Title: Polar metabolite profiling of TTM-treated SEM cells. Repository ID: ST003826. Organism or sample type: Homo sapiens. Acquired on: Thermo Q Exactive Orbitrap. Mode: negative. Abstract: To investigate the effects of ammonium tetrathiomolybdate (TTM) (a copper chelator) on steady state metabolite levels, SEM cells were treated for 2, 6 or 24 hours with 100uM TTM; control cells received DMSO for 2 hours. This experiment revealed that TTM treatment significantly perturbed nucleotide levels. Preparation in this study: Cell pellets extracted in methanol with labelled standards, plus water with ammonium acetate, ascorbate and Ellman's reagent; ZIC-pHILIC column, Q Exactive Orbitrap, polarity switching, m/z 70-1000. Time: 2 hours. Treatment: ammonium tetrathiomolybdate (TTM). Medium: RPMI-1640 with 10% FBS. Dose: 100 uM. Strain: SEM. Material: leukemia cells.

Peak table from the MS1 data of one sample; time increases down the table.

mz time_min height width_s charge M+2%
238.035 10.13 2.2e5 22 - -
210.004 10.13 2.2e5 9 - -
291.072 10.14 1.3e6 12 - -
193.014 10.14 1.0e6 12 - -
303.072 10.14 8.2e5 54 - -
230.066 10.14 6.5e5 42 - -
307.030 10.14 5.3e5 30 - -
183.012 10.14 3.6e5 32 - -
348.065 10.14 2.1e5 5 - -
195.029 10.16 4.2e5 53 - -
209.009 10.16 3.5e5 6 - -
240.015 10.16 3.4e5 14 - -
103.040 10.16 3.1e5 17 - -
341.072 10.18 2.0e6 27 - -
189.040 10.18 1.6e6 16 - -
310.057 10.18 2.2e5 7 - -
380.064 10.20 1.9e6 14 1 -
111.008 10.20 9.3e5 13 - -
340.067 10.20 2.8e5 8 - -
352.088 10.20 2.8e5 18 - -
252.998 10.20 2.5e5 12 - -
177.040 10.22 3.7e6 23 1 -
384.057 10.22 3.5e6 17 1 -
379.069 10.22 5.1e5 16 - -
443.063 10.22 3.5e5 16 - -
394.986 10.22 2.9e5 9 - -
277.020 10.22 2.9e5 17 - -
247.030 10.22 2.3e5 9 - -
257.981 10.24 3.1e6 5 - -
381.048 10.24 1.6e6 6 - -
444.058 10.24 8.7e5 17 - -
138.986 10.24 5.9e5 6 - -
327.082 10.24 4.9e5 16 - -
602.986 10.24 4.7e5 9 - -
276.987 10.24 4.6e5 49 - -
393.048 10.24 3.9e5 10 - -
380.051 10.24 3.7e5 19 - -
394.991 10.24 3.7e5 43 - -
394.938 10.24 3.6e5 27 - -
190.072 10.24 2.7e5 18 - -
